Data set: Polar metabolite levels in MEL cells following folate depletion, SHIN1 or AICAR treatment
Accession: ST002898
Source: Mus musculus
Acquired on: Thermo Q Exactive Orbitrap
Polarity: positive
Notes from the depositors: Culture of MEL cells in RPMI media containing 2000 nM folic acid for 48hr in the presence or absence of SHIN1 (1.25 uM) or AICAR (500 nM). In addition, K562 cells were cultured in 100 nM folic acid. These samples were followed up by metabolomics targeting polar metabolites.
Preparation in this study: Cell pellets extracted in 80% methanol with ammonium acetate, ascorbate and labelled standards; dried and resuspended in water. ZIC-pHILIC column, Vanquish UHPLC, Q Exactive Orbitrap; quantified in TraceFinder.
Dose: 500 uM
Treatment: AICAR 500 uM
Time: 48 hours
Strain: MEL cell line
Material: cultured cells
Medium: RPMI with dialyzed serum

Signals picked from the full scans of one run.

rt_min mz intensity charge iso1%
13.11 467.108 4.6e6 1 16
13.29 455.081 9.5e6 - -
13.40 147.113 9.9e6 1 7
13.40 130.086 4.2e6 1 6
13.43 155.127 1.3e7 - -
13.43 137.104 5.1e6 - -
13.45 246.181 1.2e7 1 11
13.63 175.119 6.1e7 - -
13.77 175.119 1.6e8 - -
13.77 118.086 3.9e6 - -
13.82 127.098 2.3e6 - -
13.92 175.119 1.9e8 1 6
13.92 176.116 2.6e6 1 7
13.95 185.127 3.5e7 - -
13.95 130.098 4.2e6 1 5
14.02 127.098 3.3e6 - -
14.07 287.244 6.3e6 1 13
14.74 158.165 8.6e6 - -
15.01 175.119 6.7e6 - -
16.01 175.119 2.6e6 - -
17.36 128.954 3.9e6 - -
17.46 135.077 2.5e6 1 6
17.58 234.077 2.6e6 1 7
17.80 530.829 5.9e6 - -
17.82 654.830 4.8e6 1 10
17.82 738.812 2.6e6 1 16
17.82 822.795 2.4e6 - -
17.87 314.903 4.3e6 1 4
17.89 208.939 8.8e6 - -
17.89 252.928 6.3e6 1 3
17.89 592.803 3.9e6 1 6
17.89 716.830 3.1e6 1 12
17.89 420.867 2.3e6 - -
17.90 318.900 2.0e7 1 4
17.90 464.883 6.4e6 - -
17.92 128.954 3.1e8 1 1
17.92 234.918 1.1e8 1 3
17.92 274.910 8.9e7 1 2
17.92 340.882 4.7e7 1 4
17.92 168.946 4.2e7 1 1
17.92 380.875 2.9e7 1 4
17.92 446.846 2.2e7 1 5
17.92 402.882 1.5e7 1 6
17.92 424.865 1.3e7 1 5
17.92 486.839 1.1e7 1 6
17.92 552.811 1.0e7 1 6
17.92 296.918 9.9e6 1 5
17.92 486.865 7.9e6 - -
17.92 570.847 7.0e6 1 9
17.92 508.847 6.3e6 1 8
17.92 592.829 5.3e6 1 10
17.92 526.884 4.8e6 1 9
17.92 380.900 4.5e6 1 6
17.92 548.866 4.5e6 1 10
17.92 676.811 4.4e6 - -
17.92 632.848 4.4e6 - -
17.92 358.893 4.4e6 1 4
17.92 636.793 4.2e6 1 9
17.92 614.811 4.2e6 - -
17.92 658.775 4.1e6 1 7
17.92 698.793 3.3e6 - -
17.92 720.776 2.3e6 - -
18.08 396.849 6.1e6 1 4
18.08 462.821 3.8e6 - -
18.08 440.839 2.4e6 - -
18.13 250.892 2.4e7 1 2
18.13 290.884 1.7e7 1 2
18.13 356.856 8.7e6 1 3
18.13 334.874 4.8e6 1 4
18.13 418.857 2.8e6 - -
18.15 184.920 1.1e7 1 2
18.15 146.926 5.3e6 - -
18.18 372.830 4.1e6 1 4
18.18 412.823 2.8e6 1 4
18.20 144.928 7.3e7 1 1
18.20 306.858 7.7e6 1 2
18.20 162.900 5.8e6 - -
18.20 350.848 2.4e6 1 4
18.22 266.866 1.4e7 1 3
18.22 78.956 5.9e6 - -
18.25 200.894 8.1e6 1 1
18.25 322.832 4.7e6 - -
18.25 388.804 2.4e6 1 5
18.30 160.902 5.1e7 1 1
18.30 282.840 9.3e6 1 2
18.30 94.930 7.3e6 - -
18.32 338.806 2.3e6 - -
18.34 216.868 4.8e6 1 1
18.37 298.813 5.6e6 - -
18.42 176.876 3.1e7 1 1
18.51 94.930 8.7e6 - -
18.56 250.051 4.6e6 1 8
19.69 188.176 1.7e7 - -
19.96 212.095 1.1e7 1 7
20.54 128.954 3.6e6 - -
